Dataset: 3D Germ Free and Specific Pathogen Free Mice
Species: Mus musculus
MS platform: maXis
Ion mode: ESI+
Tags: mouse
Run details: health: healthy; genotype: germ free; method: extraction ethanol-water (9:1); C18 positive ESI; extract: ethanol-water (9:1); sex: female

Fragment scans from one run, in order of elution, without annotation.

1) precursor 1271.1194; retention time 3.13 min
# Peak m/z	Rel. Int.
106.064	1094
160.043	1439
172.997	998
174.054	921
205.093	883
249.126	1075
306.099	691
333.095	959
337.155	940
350.116	9999
351.121	2398
352.115	672
353.122	672
358.868	652
363.227	710
372.096	845
395.273	1229
405.171	1094
430.041	806
536.274	672
652.824	883
922.004	748
1023.338	787
1058.734	787
1063.714	787
1065.750	748
1086.605	902
1173.655	1017

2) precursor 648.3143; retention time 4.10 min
# Peak m/z	Rel. Int.
84.082	1210
152.138	1295
184.073	9999
190.132	1338
229.167	1125
237.039	1422
240.109	1167
247.090	1252
297.172	1274
304.158	1083
326.973	1189
331.048	1316
345.167	1125
352.141	1061
368.894	1125
390.164	1232
427.049	1083
432.129	1167
443.111	1061
458.010	1316
505.142	1167
543.340	1614
549.935	1083
550.980	1125
567.905	1401
593.256	1104
612.308	1252
648.311	2059

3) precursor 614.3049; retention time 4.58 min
# Peak m/z	Rel. Int.
80.008	1409
87.103	1340
102.089	1227
104.108	4499
117.887	1318
124.998	2409
128.986	1318
129.099	1477
163.110	1387
175.118	1409
184.074	9999
215.034	1227
254.050	1568
258.946	1295
271.146	1318
287.125	1227
307.144	1455
318.914	1363
347.097	1455
353.201	1409
366.165	1250
375.020	1295
397.240	1817
413.265	1295
442.651	1295
553.301	1250
559.011	1409
614.303	2204

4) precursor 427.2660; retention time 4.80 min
# Peak m/z	Rel. Int.
79.056	1167
95.087	1898
96.063	1077
105.071	1186
119.090	1423
128.984	912
143.085	1204
152.001	1040
152.114	967
184.075	839
185.107	949
195.117	876
204.794	1186
213.103	803
217.045	985
250.017	1040
261.071	949
261.103	1167
262.068	949
274.814	1003
294.055	1295
313.204	949
321.130	1350
346.224	1131
349.126	894
367.202	1167
387.240	967
427.266	9999

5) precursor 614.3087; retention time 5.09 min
# Peak m/z	Rel. Int.
104.109	2363
116.972	783
135.073	881
168.859	853
182.889	741
184.073	9999
185.072	965
187.153	937
203.071	769
203.136	867
234.098	881
251.150	867
276.048	727
297.141	741
302.933	881
308.047	909
332.116	811
341.190	909
358.865	741
372.726	713
441.260	727
472.251	839
506.229	853
587.195	783
598.219	797
598.297	755
600.324	783
614.305	895

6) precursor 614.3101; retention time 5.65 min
# Peak m/z	Rel. Int.
104.108	3012
137.100	925
184.074	9999
185.081	1096
196.076	993
230.248	1267
233.162	925
258.128	1250
277.053	908
281.048	976
281.155	925
314.140	908
319.049	890
342.178	1078
359.109	1061
365.172	959
383.186	890
394.159	1216
412.111	1061
501.160	993
504.209	1267
519.180	925
559.152	976
564.303	1593
582.321	1267
593.246	1010
596.436	925
614.318	1301

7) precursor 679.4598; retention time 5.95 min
# Peak m/z	Rel. Int.
86.101	1174
104.111	1194
135.122	1276
145.099	1093
147.125	1437
178.066	1032
184.075	5000
185.080	1174
229.073	1295
267.184	992
270.253	992
275.124	1093
284.042	1295
299.111	1053
307.095	1093
313.102	1255
325.276	972
369.211	1174
381.170	972
396.151	1012
406.088	1133
453.198	1012
471.241	1113
472.001	992
538.450	992
585.203	1053
617.144	1113
679.459	9999

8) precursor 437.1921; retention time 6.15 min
# Peak m/z	Rel. Int.
108.992	868
120.090	850
125.021	1175
136.930	1374
139.125	886
144.088	922
145.097	940
151.115	958
172.046	1067
173.054	1266
180.956	1157
206.073	1175
217.012	1012
222.903	850
224.148	922
269.137	958
302.943	886
303.134	922
337.126	1085
370.974	1193
377.179	1157
383.050	995
393.205	886
397.474	958
398.219	976
403.209	1230
413.193	868
437.193	9999

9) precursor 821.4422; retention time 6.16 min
# Peak m/z	Rel. Int.
184.090	1216
250.152	1001
260.083	1001
375.217	1109
384.815	966
404.195	1037
405.195	1091
405.223	1127
407.241	2093
408.249	1341
429.460	966
433.249	1575
437.077	1306
437.192	9999
437.255	1020
438.198	1771
439.203	1825
439.658	1413
447.255	1020
453.169	2683
454.187	948
547.226	1037
646.244	1074
649.122	948
684.813	1037
783.422	966
803.231	1001
804.437	1109

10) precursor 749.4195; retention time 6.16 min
# Peak m/z	Rel. Int.
122.158	832
142.950	820
184.079	781
199.091	1037
265.260	679
279.092	960
292.091	781
306.360	781
336.120	743
337.232	717
349.728	717
351.175	691
360.237	1280
381.655	691
393.254	858
397.192	934
401.207	717
402.188	717
417.174	794
434.258	794
437.192	9999
438.196	2510
439.198	1742
481.039	756
523.799	794
552.927	781
691.279	922
699.393	704

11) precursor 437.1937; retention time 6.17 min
# Peak m/z	Rel. Int.
119.086	1284
125.062	495
133.112	537
149.026	453
169.022	474
173.059	516
176.098	684
184.074	611
184.081	547
194.008	716
229.221	474
236.235	611
247.037	505
264.271	568
273.140	547
280.072	463
285.028	474
292.683	684
303.109	1137
310.028	642
315.163	558
326.938	495
355.132	568
362.236	537
391.138	853
392.173	484
435.272	600
437.193	9999

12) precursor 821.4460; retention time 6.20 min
# Peak m/z	Rel. Int.
133.087	475
212.967	508
305.141	475
335.224	422
351.146	402
371.077	442
377.921	462
383.455	422
392.157	435
406.200	409
407.236	1603
409.311	429
420.221	475
433.258	508
434.257	449
437.193	9999
437.267	442
438.196	3535
438.891	455
453.161	475
547.119	416

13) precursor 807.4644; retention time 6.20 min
# Peak m/z	Rel. Int.
115.079	432
119.088	494
136.089	418
311.160	453
361.279	460
366.973	439
389.234	706
390.235	453
391.246	576
393.262	514
394.256	775
397.195	411
407.233	473
409.227	453
415.209	555
437.193	9999
438.194	2071
439.198	1173
453.266	473
546.859	576
773.412	418

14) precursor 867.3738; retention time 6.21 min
# Peak m/z	Rel. Int.
184.074	617
187.066	543
309.133	691
337.210	713
368.661	862
369.196	574
382.195	543
394.677	681
407.237	574
412.825	617
429.256	532
437.191	2170
438.209	702
441.221	543
453.167	9999
454.168	2829
455.170	756
456.250	596
457.251	1000
487.316	543
514.303	756
562.203	596
708.978	574
745.426	585
755.053	585
814.232	574
849.507	670
864.551	574

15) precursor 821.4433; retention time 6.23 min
# Peak m/z	Rel. Int.
135.080	606
150.861	499
161.133	472
184.072	873
209.080	499
244.954	526
282.045	472
286.109	722
335.205	544
345.034	481
407.238	1382
408.245	2639
409.198	561
411.147	535
415.240	499
433.255	1158
435.266	731
437.193	9999
438.195	3154
439.199	686
447.236	490
448.237	544
453.168	1933
460.105	508
493.125	490
505.089	517
518.173	526
703.378	508

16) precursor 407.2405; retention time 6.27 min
# Peak m/z	Rel. Int.
91.051	1210
93.073	1621
105.071	1393
121.064	1301
131.083	1416
166.910	1233
169.035	1506
174.884	1256
186.086	1781
191.098	1346
191.142	1416
207.133	1416
211.054	1416
221.061	1324
223.128	1210
225.104	1416
235.029	1301
271.130	1210
297.189	1324
315.166	1369
319.191	1233
325.114	1278
351.196	1484
369.194	2329
373.229	1484
379.212	1278
405.263	1369
407.240	9999

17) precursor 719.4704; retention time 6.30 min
# Peak m/z	Rel. Int.
121.083	746
175.132	1027
184.072	782
192.127	685
196.093	807
231.082	868
255.122	685
269.016	795
272.260	660
334.203	685
335.219	2323
357.202	673
373.194	660
405.111	673
405.218	1002
407.241	9999
407.283	1540
407.332	880
408.241	3349
409.136	685
410.285	770
423.324	685
452.175	795
509.208	697
539.031	819
561.256	673
630.030	721
717.131	697

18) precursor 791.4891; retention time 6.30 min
# Peak m/z	Rel. Int.
104.109	536
133.096	547
178.032	599
184.074	1072
184.117	778
250.901	526
296.042	610
366.242	536
367.144	568
387.205	547
399.112	547
405.215	694
407.241	9999
408.241	5424
408.289	547
408.300	788
411.252	557
413.189	547
433.252	652
459.266	589
462.843	568
483.266	547
537.486	652
600.186	526
604.542	526
639.872	536
686.386	557
713.309	536

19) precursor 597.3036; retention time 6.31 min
# Peak m/z	Rel. Int.
81.078	1236
109.104	2472
123.118	1311
124.092	1086
124.121	1048
133.089	1479
149.138	1273
151.118	1067
161.159	1086
165.130	1086
179.142	1011
182.084	1105
184.074	7753
185.073	1385
193.101	1011
199.153	1180
201.138	1161
247.124	973
319.266	1048
337.274	9999
338.275	1573
367.178	1067
367.887	1124
385.217	1067
423.328	973
440.388	1067
449.171	1011
566.318	1573

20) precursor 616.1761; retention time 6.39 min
# Peak m/z	Rel. Int.
138.054	934
142.950	1044
184.071	1227
186.078	1172
189.119	1007
227.149	915
251.093	1080
254.167	1099
263.238	1282
265.179	1208
289.221	1044
315.181	989
356.665	934
393.122	1062
425.814	1025
445.097	970
457.236	1300
496.247	1172
516.297	1080
531.237	970
555.797	1117
557.167	3662
558.166	3552
610.490	934
614.145	1428
614.177	1410
614.327	1062
616.177	9999

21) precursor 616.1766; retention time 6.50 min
# Peak m/z	Rel. Int.
124.081	330
145.113	206
184.074	444
251.087	217
256.200	242
258.112	250
287.031	224
287.106	228
337.240	209
345.101	209
366.154	206
385.283	220
433.250	246
458.815	239
480.003	268
498.152	540
542.137	235
543.147	286
555.170	334
557.164	3056
558.163	965
559.167	356
560.175	305
579.452	268
600.161	220
605.134	228
614.179	1318
616.176	9999

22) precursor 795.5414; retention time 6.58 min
# Peak m/z	Rel. Int.
133.973	2303
184.072	8905
199.097	1910
293.942	1854
362.209	1489
367.204	1461
383.214	2163
393.260	2387
402.247	2023
407.238	3989
407.299	2023
410.264	1854
413.233	1714
417.288	1461
422.690	2023
427.199	1433
433.241	1517
441.259	1658
467.081	1573
479.196	1714
484.253	1545
489.921	1714
499.298	1826
503.174	1433
520.338	1461
558.271	1770
611.236	1545
795.539	9999

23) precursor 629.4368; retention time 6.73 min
# Peak m/z	Rel. Int.
68.947	593
95.046	695
104.106	537
184.078	639
185.070	630
231.099	593
249.103	555
291.158	695
301.212	1880
302.216	759
305.255	602
313.278	583
317.210	768
319.225	2964
320.223	1686
321.240	750
323.106	704
331.181	537
333.204	9999
334.133	648
334.206	1870
335.203	555
348.216	555
349.170	630
353.186	593
357.197	639
478.322	833
627.348	759

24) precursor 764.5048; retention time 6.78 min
# Peak m/z	Rel. Int.
48.002	1027
104.115	982
155.010	1148
176.993	1178
184.073	9379
185.116	1148
271.093	1027
281.171	967
309.251	997
313.271	9999
314.275	4606
333.199	3488
343.101	1027
347.215	1254
385.181	967
391.245	5410
391.409	982
392.251	2175
393.245	2281
393.306	1012
423.327	1072
436.284	4638
454.292	8261
454.379	982
455.296	3730
534.292	1057
746.410	1238
762.413	1299

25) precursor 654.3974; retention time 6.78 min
# Peak m/z	Rel. Int.
86.096	439
159.053	433
184.073	9999
185.077	1261
333.200	500
344.233	445
345.200	680
347.218	816
348.222	402
358.127	414
557.156	408
614.195	816
616.176	2367
617.185	562
618.368	575
619.337	445
619.380	426
634.177	439
652.379	704

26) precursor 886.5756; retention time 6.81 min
# Peak m/z	Rel. Int.
104.107	992
184.071	1778
459.250	1721
518.321	9999
519.325	2822
520.325	1249
534.294	406
616.183	519

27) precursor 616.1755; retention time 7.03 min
# Peak m/z	Rel. Int.
93.070	1282
111.084	1137
121.105	1300
129.104	1011
176.991	1282
181.813	1065
184.073	3899
185.081	1047
200.054	1263
202.081	1101
255.116	1083
301.213	2329
302.225	1317
319.223	9999
320.231	2058
321.225	1822
323.239	1083
345.222	1155
349.241	3501
397.141	1119
419.142	1444
436.277	1047
441.222	1029
520.284	1083
557.164	2707
558.173	2220
614.180	1697
616.178	8988

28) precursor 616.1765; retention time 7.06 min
# Peak m/z	Rel. Int.
86.097	1130
104.140	1109
135.124	1365
146.980	1343
175.053	1151
184.074	4116
186.080	1172
202.095	1172
204.035	1236
289.096	1300
291.172	1343
296.056	1151
317.039	1172
321.027	1194
322.270	2302
333.203	1172
349.231	1578
391.374	1385
435.267	1130
463.762	1215
479.323	1130
556.758	1172
557.156	4284
558.168	2409
558.288	1194
571.526	1642
614.183	1407
616.175	9999

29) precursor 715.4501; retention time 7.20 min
# Peak m/z	Rel. Int.
80.052	789
184.073	4787
185.077	1266
205.873	1078
221.053	890
230.049	777
293.101	915
302.369	1040
317.211	890
321.155	890
331.171	789
341.289	802
349.228	789
350.300	802
361.169	852
365.207	902
367.221	2142
368.224	1354
371.166	1642
389.225	1078
403.900	764
417.259	2068
418.272	890
419.060	840
421.230	9999
421.284	777
422.233	2820
530.389	789

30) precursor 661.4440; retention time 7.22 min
# Peak m/z	Rel. Int.
86.095	810
162.998	863
184.075	9999
202.123	863
232.034	967
240.119	797
282.773	850
312.817	823
317.207	7646
318.210	4719
318.248	837
319.213	889
320.269	967
335.261	1294
349.209	2457
351.243	850
365.209	6093
366.210	2118
367.221	4038
368.227	1765
404.084	954
479.288	850
561.401	1150
581.055	837
601.313	928
615.303	1072
659.401	1059
661.450	1333

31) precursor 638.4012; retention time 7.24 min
# Peak m/z	Rel. Int.
62.895	422
86.096	610
122.857	405
125.002	541
143.088	410
184.074	8827
185.072	883
186.072	564
277.223	673
291.243	444
317.209	9999
318.212	3054
319.214	576
341.206	758
342.164	416
342.210	826
343.223	3408
344.227	786
348.180	416
349.232	1738
365.196	461

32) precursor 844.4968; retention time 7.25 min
# Peak m/z	Rel. Int.
118.041	843
137.855	855
180.040	717
184.073	9999
185.093	755
225.182	780
280.266	717
282.276	755
284.297	792
291.114	818
295.137	704
341.320	1069
350.212	881
383.074	717
474.319	1019
495.145	969
506.162	704
544.347	755
549.391	704
558.354	742
574.272	729
580.902	704
684.465	704
686.443	755
810.518	704
823.675	780
842.495	704
844.491	1748

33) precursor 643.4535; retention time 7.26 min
# Peak m/z	Rel. Int.
317.208	1650
318.215	565
343.224	546
349.235	9999
350.240	2435
351.243	496

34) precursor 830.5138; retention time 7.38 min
# Peak m/z	Rel. Int.
91.937	737
115.070	662
177.107	759
184.073	9999
185.075	1703
227.189	694
239.125	673
313.276	673
320.158	868
384.300	748
466.261	825
478.340	684
480.363	944
504.305	1301
505.545	770
506.317	911
519.536	694
537.395	2213
546.355	868
577.367	737
651.454	857
785.739	684
810.497	835
812.510	716
813.455	684
814.518	835
828.497	2517
830.513	1443

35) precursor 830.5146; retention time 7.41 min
# Peak m/z	Rel. Int.
121.103	587
125.006	505
132.032	481
184.073	9999
185.074	815
186.080	579
213.092	562
217.118	611
237.167	473
355.201	473
399.767	521
461.269	554
463.330	554
464.313	595
502.274	481
504.300	1263
507.303	505
526.382	489
677.434	587
777.505	481
793.531	513
794.472	693
795.508	693
812.500	766
813.504	864
827.953	530
828.496	1206
830.518	685

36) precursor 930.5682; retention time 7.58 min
# Peak m/z	Rel. Int.
105.103	920
111.044	765
182.895	765
184.074	9999
229.128	920
271.336	835
339.185	779
342.210	821
403.225	850
415.235	821
432.237	793
453.343	850
470.275	949
537.391	1911
546.417	793
554.317	821
665.010	765
754.419	765
808.214	779
854.445	779
879.477	821
900.502	864
910.546	1714
912.580	949
913.566	1105
915.498	1189
928.542	1628
930.576	2649

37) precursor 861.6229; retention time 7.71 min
# Peak m/z	Rel. Int.
184.074	2939
185.077	600
347.220	1883
537.267	466
537.395	9999
538.396	3891
539.400	787

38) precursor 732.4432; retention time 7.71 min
# Peak m/z	Rel. Int.
87.044	785
125.002	1454
152.082	828
171.072	857
176.027	799
177.107	974
184.074	9999
184.117	1119
218.065	799
305.118	799
341.301	785
357.029	814
380.150	814
384.152	1003
385.103	930
395.224	959
407.273	945
407.403	799
411.250	1177
413.257	930
421.228	828
449.081	1003
450.287	799
471.936	988
594.365	887
595.388	828
656.339	872
732.441	1991

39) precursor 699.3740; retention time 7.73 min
# Peak m/z	Rel. Int.
95.088	651
99.044	485
173.080	454
184.074	9999
185.075	772
186.072	515
189.086	462
193.054	454
253.173	537
347.218	1113
362.281	454
373.227	462
375.249	1286
376.259	500
389.210	492
392.110	454
395.314	507
396.317	515
439.342	3027
440.342	1582
501.054	454
555.355	643
593.619	454
642.358	500
646.408	863
647.409	863
682.433	575
696.405	636

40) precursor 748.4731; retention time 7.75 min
# Peak m/z	Rel. Int.
85.028	633
133.105	779
153.052	689
153.111	644
171.080	689
175.045	576
184.072	9999
185.077	655
186.078	1186
205.016	621
209.103	587
237.119	678
311.149	723
337.141	723
344.251	768
366.299	666
392.330	644
396.329	666
407.268	757
407.371	599
447.293	701
453.262	587
537.393	1096
605.544	644
613.283	734
627.318	655
698.431	1152
748.479	633

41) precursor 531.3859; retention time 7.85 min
# Peak m/z	Rel. Int.
89.010	1323
91.001	876
110.062	1304
115.019	835
143.017	2444
144.024	1222
161.060	1120
162.051	1426
164.879	1588
172.968	1242
179.033	1059
184.073	2342
189.086	855
215.096	1039
220.107	957
237.146	937
251.134	957
253.116	1059
263.196	855
275.171	1202
276.108	1080
310.694	896
339.258	1100
341.311	1181
343.216	733
397.276	876
456.743	1141
531.389	9999

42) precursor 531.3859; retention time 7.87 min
# Peak m/z	Rel. Int.
81.067	1152
81.080	798
133.082	691
139.074	780
143.015	2269
144.022	709
164.930	674
189.121	886
195.175	904
203.110	1064
205.118	1081
231.100	798
237.115	815
249.084	780
255.157	674
265.140	798
296.104	833
329.217	691
347.223	851
357.146	886
368.848	815
432.200	940
441.707	1170
486.009	780
516.599	922
527.892	1028
529.345	798
531.388	9999

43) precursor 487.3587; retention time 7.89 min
# Peak m/z	Rel. Int.
98.982	674
132.105	1280
134.095	1038
158.998	1038
162.091	1090
165.048	744
180.072	692
180.905	761
184.074	1159
197.088	744
203.125	986
213.106	796
215.110	796
222.025	779
249.050	727
290.043	1090
299.269	657
299.679	969
301.140	813
301.681	657
321.235	848
371.154	882
372.058	1055
389.254	744
423.217	727
484.284	900
484.879	779
487.359	9999

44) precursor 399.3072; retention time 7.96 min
# Peak m/z	Rel. Int.
91.052	1269
97.065	1361
97.096	1020
105.069	1066
107.083	1043
110.108	1610
124.997	1066
147.084	1224
163.143	1202
171.008	1224
184.070	1179
207.208	1043
208.144	1088
209.138	1338
241.065	1020
251.187	1428
252.102	1020
291.080	1293
296.297	1542
297.103	998
328.301	1179
329.202	1088
333.145	1134
338.255	1134
364.293	998
365.329	1020
381.313	998
399.306	9999

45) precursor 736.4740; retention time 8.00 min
# Peak m/z	Rel. Int.
124.999	613
184.074	9999
185.075	587
425.214	1094
426.218	415
680.354	437
686.438	1566
687.439	662

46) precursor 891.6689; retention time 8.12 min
# Peak m/z	Rel. Int.
184.074	2340
377.262	818
385.064	406
537.394	9999
538.397	5126
539.399	995
835.501	704
888.579	443

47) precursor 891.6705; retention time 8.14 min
# Peak m/z	Rel. Int.
184.073	5815
185.073	1068
200.158	498
214.871	490
223.146	498
231.103	522
327.153	490
341.186	506
344.366	586
375.209	498
375.253	659
377.272	498
379.221	635
472.186	562
483.908	490
535.439	562
536.403	643
537.394	9999
538.397	7123
539.393	1366
554.321	554
565.105	578
707.454	530
708.453	498
833.451	900
836.497	715
871.583	594
889.568	1164

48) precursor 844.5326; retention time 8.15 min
# Peak m/z	Rel. Int.
97.026	881
119.073	978
123.040	914
184.073	9999
187.112	929
197.068	881
222.120	1074
235.087	1025
283.108	1106
310.312	1186
314.279	929
332.087	1009
377.281	881
395.313	897
413.237	945
424.310	929
537.394	1330
608.493	1042
615.451	881
669.513	961
704.660	1250
745.942	1618
790.655	914
807.979	978
809.971	929
829.537	1827
842.574	1282
844.522	2356

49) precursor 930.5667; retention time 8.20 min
# Peak m/z	Rel. Int.
139.161	1422
184.073	9999
184.101	1728
196.101	1291
222.111	1116
228.073	1138
292.119	1072
306.093	1116
313.201	1116
365.299	1072
413.201	1378
415.224	1072
415.313	1072
429.263	1356
482.353	1072
537.395	2167
561.374	1160
598.808	1050
632.152	1334
741.503	1116
760.624	1072
896.614	1400
910.535	1991
912.548	1618
913.589	1291
926.530	1291
928.549	2844
930.572	2253

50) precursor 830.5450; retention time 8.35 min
# Peak m/z	Rel. Int.
86.972	762
143.147	658
163.151	820
167.115	646
184.073	9999
185.076	1120
185.151	935
204.041	693
236.100	669
249.144	831
266.138	739
347.260	681
399.252	704
423.246	762
467.309	878
475.141	681
519.251	658
537.404	2113
558.297	796
571.288	762
575.162	704
599.484	693
655.458	658
704.465	727
796.531	912
814.552	796
828.517	866
830.551	1789

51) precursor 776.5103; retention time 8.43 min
# Peak m/z	Rel. Int.
98.984	1177
125.006	1278
151.074	1177
157.121	1460
166.102	1136
167.115	1257
184.074	9999
185.057	1034
248.213	994
257.152	912
275.999	1075
293.119	1075
337.090	1055
343.139	912
364.247	1257
395.321	1055
413.193	1197
422.228	1075
451.250	1095
467.211	953
479.763	953
497.191	973
509.105	1177
537.406	2170
660.931	1095
726.472	2170
727.494	1744
774.625	1055
